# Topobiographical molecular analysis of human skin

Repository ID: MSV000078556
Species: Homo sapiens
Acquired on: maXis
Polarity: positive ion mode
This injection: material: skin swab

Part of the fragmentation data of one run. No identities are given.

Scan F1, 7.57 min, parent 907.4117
105.033;22 / 111.043;6 / 163.073;31 / 164.079;11 / 177.089;12 / 391.206;6 / 463.217;7 / 545.232;8 / 785.373;12 / 907.409;100

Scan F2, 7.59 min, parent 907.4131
105.034;23 / 177.092;35 / 345.131;13 / 545.240;22 / 546.231;14 / 585.265;15 / 903.450;11 / 904.443;10 / 905.485;10 / 907.410;100

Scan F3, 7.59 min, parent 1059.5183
177.093;7 / 201.111;13 / 315.175;12 / 537.265;10 / 600.288;8 / 683.326;10 / 684.319;8 / 739.366;8 / 1055.564;13 / 1059.513;100

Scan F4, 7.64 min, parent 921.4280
177.090;16 / 247.932;8 / 321.926;10 / 433.943;8 / 545.234;8 / 565.961;14 / 677.975;31 / 789.990;21 / 919.409;12 / 921.424;100

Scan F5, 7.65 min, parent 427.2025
109.066;3 / 109.101;4 / 133.099;4 / 253.051;4 / 273.028;57 / 274.029;4 / 275.040;3 / 331.214;3 / 424.202;3 / 427.200;100

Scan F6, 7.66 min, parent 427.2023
145.059;5 / 157.158;6 / 245.299;5 / 273.113;100 / 274.115;12 / 277.180;5 / 285.318;5 / 408.391;5 / 425.333;6 / 425.482;6

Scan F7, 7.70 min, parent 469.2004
105.099;51 / 177.202;100 / 257.230;38 / 275.252;32 / 361.323;25 / 427.467;41 / 439.439;24 / 449.664;30 / 450.673;28 / 466.703;23

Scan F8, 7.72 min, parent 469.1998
105.098;62 / 177.202;69 / 178.205;22 / 257.229;18 / 379.345;21 / 380.356;20 / 427.468;86 / 449.665;100 / 450.670;68 / 466.701;39

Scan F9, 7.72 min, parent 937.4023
105.097;52 / 111.112;59 / 165.199;73 / 177.200;100 / 197.205;59 / 215.148;57 / 446.237;66 / 470.000;64 / 488.503;59 / 545.726;68

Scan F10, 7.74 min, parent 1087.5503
105.067;32 / 149.109;29 / 177.145;100 / 349.278;30 / 377.308;29 / 711.559;31 / 745.570;58 / 765.650;32 / 945.737;37 / 965.824;32

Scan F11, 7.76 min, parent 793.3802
105.034;9 / 177.091;9 / 341.261;5 / 345.134;5 / 415.232;5 / 669.339;6 / 671.335;7 / 790.528;8 / 791.517;12 / 793.375;100

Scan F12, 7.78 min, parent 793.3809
105.032;8 / 111.045;9 / 177.090;9 / 415.227;6 / 455.219;6 / 629.362;8 / 669.343;7 / 720.351;7 / 791.538;7 / 793.373;100

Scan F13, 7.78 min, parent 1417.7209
177.090;2 / 201.110;5 / 255.156;2 / 377.193;4 / 401.214;3 / 402.220;2 / 1413.758;5 / 1414.764;3 / 1415.776;2 / 1417.714;100

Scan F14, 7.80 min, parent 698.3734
177.089;100 / 201.111;61 / 202.114;18 / 228.136;22 / 273.169;30 / 328.186;18 / 365.134;53 / 377.197;31 / 401.214;43 / 537.293;18

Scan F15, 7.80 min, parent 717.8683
129.054;31 / 177.091;100 / 201.110;61 / 273.169;35 / 377.196;67 / 401.219;38 / 500.247;31 / 709.355;40 / 715.389;33 / 716.361;38

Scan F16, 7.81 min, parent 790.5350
101.057;33 / 215.127;31 / 341.268;31 / 415.231;33 / 629.349;46 / 701.446;32 / 755.499;35 / 773.504;57 / 774.509;33 / 790.532;100

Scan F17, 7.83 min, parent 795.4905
111.043;2 / 129.053;2 / 455.225;3 / 577.300;4 / 669.347;4 / 670.352;2 / 709.410;2 / 723.426;2 / 793.556;2 / 795.486;100

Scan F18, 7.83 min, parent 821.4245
111.041;5 / 177.088;10 / 578.302;7 / 599.282;17 / 600.284;6 / 617.293;21 / 618.295;7 / 681.260;5 / 818.394;5 / 821.420;100

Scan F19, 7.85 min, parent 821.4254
105.032;3 / 177.090;8 / 295.147;2 / 477.244;3 / 578.298;4 / 599.282;7 / 600.283;6 / 617.292;11 / 618.298;5 / 821.421;100

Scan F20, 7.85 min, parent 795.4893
111.042;2 / 177.090;3 / 377.192;3 / 455.222;4 / 495.290;2 / 523.290;4 / 577.298;10 / 669.345;3 / 793.563;8 / 795.486;100

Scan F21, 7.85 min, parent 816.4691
105.032;57 / 111.043;41 / 177.090;100 / 201.110;20 / 577.298;86 / 578.302;41 / 599.283;32 / 617.293;23 / 799.439;34 / 800.444;22

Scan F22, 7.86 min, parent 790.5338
101.059;14 / 111.043;17 / 129.053;14 / 215.124;15 / 429.245;10 / 755.486;10 / 771.577;14 / 773.508;31 / 788.608;100 / 790.529;40

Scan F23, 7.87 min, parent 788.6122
129.054;6 / 201.110;4 / 415.230;6 / 429.245;4 / 629.347;4 / 755.489;4 / 771.581;16 / 772.579;7 / 773.502;7 / 788.608;100

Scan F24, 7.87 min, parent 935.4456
107.085;8 / 120.052;10 / 177.090;15 / 191.104;19 / 192.111;8 / 378.194;8 / 613.283;14 / 813.407;8 / 933.473;8 / 935.436;100

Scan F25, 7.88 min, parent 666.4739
133.084;19 / 177.088;11 / 311.293;52 / 312.299;19 / 338.102;10 / 365.131;28 / 366.136;9 / 377.206;12 / 658.467;11 / 666.473;100

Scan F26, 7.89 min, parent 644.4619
133.084;12 / 183.097;8 / 255.164;10 / 311.295;100 / 312.299;13 / 333.185;9 / 635.947;16 / 639.420;8 / 642.472;11 / 644.457;100

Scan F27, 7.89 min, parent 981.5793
111.044;4 / 509.268;4 / 615.334;4 / 695.390;8 / 709.391;6 / 763.476;4 / 855.437;5 / 909.512;6 / 910.527;5 / 981.577;100

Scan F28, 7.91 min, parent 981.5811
129.053;3 / 495.292;3 / 509.274;4 / 709.412;4 / 710.378;4 / 855.433;6 / 909.510;4 / 978.633;5 / 979.611;4 / 981.574;100

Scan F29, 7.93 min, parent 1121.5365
177.090;9 / 178.095;6 / 599.288;6 / 745.342;6 / 799.387;11 / 800.359;5 / 800.398;6 / 999.495;7 / 1119.510;18 / 1121.530;100

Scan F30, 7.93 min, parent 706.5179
105.034;7 / 107.082;6 / 177.088;14 / 350.277;7 / 365.134;100 / 366.139;20 / 367.139;9 / 367.282;6 / 703.554;8 / 706.511;48

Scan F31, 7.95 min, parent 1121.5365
177.089;18 / 377.194;6 / 545.238;13 / 599.277;8 / 600.284;8 / 745.339;10 / 799.384;5 / 999.501;6 / 1117.571;6 / 1121.528;100

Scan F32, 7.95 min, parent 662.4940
309.272;9 / 353.208;8 / 365.132;11 / 366.134;7 / 642.513;10 / 658.527;11 / 659.368;10 / 659.543;20 / 660.464;8 / 662.489;100

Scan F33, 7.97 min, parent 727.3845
105.034;7 / 177.092;11 / 283.274;7 / 289.001;7 / 349.281;7 / 365.135;100 / 366.139;28 / 367.140;10 / 386.229;9 / 569.251;7

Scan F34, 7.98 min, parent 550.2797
105.032;15 / 129.053;5 / 177.090;100 / 178.094;11 / 183.100;5 / 201.112;17 / 273.166;4 / 328.187;6 / 377.194;13 / 401.214;7

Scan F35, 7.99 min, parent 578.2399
105.032;49 / 177.090;47 / 178.092;24 / 201.113;13 / 377.195;16 / 574.439;36 / 575.438;41 / 576.443;21 / 576.740;13 / 578.237;100

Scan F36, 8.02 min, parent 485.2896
123.042;1 / 141.112;1 / 177.088;3 / 178.093;1 / 179.101;1 / 225.070;1 / 342.267;1 / 405.356;1 / 465.355;1 / 485.286;100

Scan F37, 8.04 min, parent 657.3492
141.111;6 / 186.123;10 / 219.101;6 / 309.292;6 / 325.195;6 / 365.135;7 / 603.462;6 / 639.449;8 / 655.338;10 / 657.359;100

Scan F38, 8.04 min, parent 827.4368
105.033;3 / 177.090;8 / 365.135;11 / 485.287;100 / 486.290;32 / 487.290;6 / 577.302;8 / 813.449;4 / 814.462;3 / 824.497;3

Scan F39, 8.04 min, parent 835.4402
105.034;9 / 111.045;8 / 177.089;16 / 473.341;7 / 485.285;29 / 599.284;19 / 600.288;11 / 617.292;12 / 618.293;16 / 835.439;100

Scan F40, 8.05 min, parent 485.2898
105.032;1 / 177.088;1 / 178.093;1 / 179.096;1 / 225.074;1 / 485.287;100

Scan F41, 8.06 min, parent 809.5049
129.055;6 / 177.163;6 / 451.350;6 / 469.238;13 / 577.299;10 / 683.358;9 / 723.432;8 / 806.559;8 / 807.496;12 / 809.500;100

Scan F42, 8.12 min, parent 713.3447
105.031;14 / 177.092;27 / 337.102;14 / 365.131;14 / 377.196;21 / 378.195;7 / 399.179;14 / 577.298;9 / 711.500;8 / 713.341;100

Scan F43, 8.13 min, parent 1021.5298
105.032;8 / 177.089;14 / 377.194;8 / 423.198;8 / 799.385;35 / 800.393;17 / 801.397;7 / 817.399;26 / 818.402;14 / 1021.525;100

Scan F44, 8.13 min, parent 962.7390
115.110;6 / 173.154;9 / 201.108;5 / 231.192;6 / 273.164;5 / 401.210;5 / 541.374;8 / 602.318;6 / 741.489;4 / 962.735;100

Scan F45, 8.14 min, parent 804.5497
101.059;51 / 129.052;56 / 197.116;53 / 341.271;96 / 365.132;79 / 429.243;54 / 441.371;54 / 459.317;87 / 787.529;100 / 804.548;92

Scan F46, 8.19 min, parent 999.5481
111.043;19 / 177.091;27 / 201.112;23 / 255.156;23 / 377.197;20 / 777.401;100 / 778.408;68 / 995.591;91 / 996.591;90 / 997.593;27

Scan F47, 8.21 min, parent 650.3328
105.032;12 / 111.045;9 / 177.090;100 / 178.094;13 / 201.111;19 / 328.185;8 / 337.102;10 / 377.194;22 / 378.199;8 / 401.214;8

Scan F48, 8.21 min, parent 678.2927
111.044;26 / 123.041;17 / 177.088;90 / 337.103;43 / 338.105;19 / 365.135;67 / 366.134;27 / 377.194;82 / 395.268;24 / 678.288;100

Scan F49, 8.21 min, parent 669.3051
105.033;14 / 177.090;100 / 178.092;13 / 201.111;14 / 327.251;14 / 377.195;38 / 401.212;24 / 666.417;23 / 667.358;14 / 669.302;39

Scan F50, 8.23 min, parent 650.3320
105.033;18 / 129.057;14 / 177.090;100 / 178.093;23 / 201.111;23 / 327.252;23 / 328.186;19 / 337.103;66 / 377.197;37 / 527.355;14

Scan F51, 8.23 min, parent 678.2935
177.090;15 / 319.218;7 / 337.103;54 / 338.104;13 / 365.134;100 / 366.139;37 / 395.273;10 / 396.274;8 / 598.476;11 / 678.287;13

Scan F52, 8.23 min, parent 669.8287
177.092;100 / 327.252;63 / 377.195;43 / 378.197;23 / 400.188;26 / 413.215;28 / 481.351;34 / 649.396;24 / 666.425;60 / 667.423;47

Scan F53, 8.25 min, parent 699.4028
233.169;2 / 337.104;100 / 338.109;19 / 339.112;9 / 363.778;3 / 382.203;3 / 603.441;15 / 604.449;3 / 605.445;3 / 619.408;3

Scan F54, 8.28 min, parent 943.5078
105.032;6 / 177.088;14 / 199.168;16 / 200.172;5 / 345.134;6 / 567.309;6 / 621.364;5 / 821.477;6 / 939.556;5 / 943.501;100

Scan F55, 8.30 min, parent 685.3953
105.032;2 / 177.090;6 / 178.094;2 / 227.129;3 / 255.120;3 / 342.269;2 / 343.276;1 / 378.199;3 / 385.272;1 / 685.392;100

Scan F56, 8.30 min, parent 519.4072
115.112;33 / 173.153;33 / 177.090;41 / 301.218;19 / 510.891;100 / 511.395;54 / 511.893;22 / 513.367;34 / 513.869;34 / 519.401;77

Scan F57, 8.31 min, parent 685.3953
105.032;3 / 111.042;1 / 123.044;1 / 177.090;4 / 178.092;2 / 341.267;1 / 342.266;1 / 377.194;1 / 682.436;1 / 685.391;100

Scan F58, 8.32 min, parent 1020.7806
117.090;6 / 139.116;3 / 173.153;10 / 249.203;3 / 289.230;5 / 1003.741;3 / 1017.501;4 / 1018.481;4 / 1018.520;3 / 1020.772;100

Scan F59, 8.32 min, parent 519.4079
115.110;34 / 173.152;48 / 177.090;43 / 233.173;23 / 510.889;100 / 511.389;91 / 511.894;35 / 513.366;69 / 513.869;29 / 519.405;68

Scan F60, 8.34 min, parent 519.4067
115.111;23 / 173.151;25 / 177.089;32 / 298.738;28 / 510.891;100 / 511.393;35 / 513.367;35 / 513.877;20 / 514.378;19 / 519.403;86
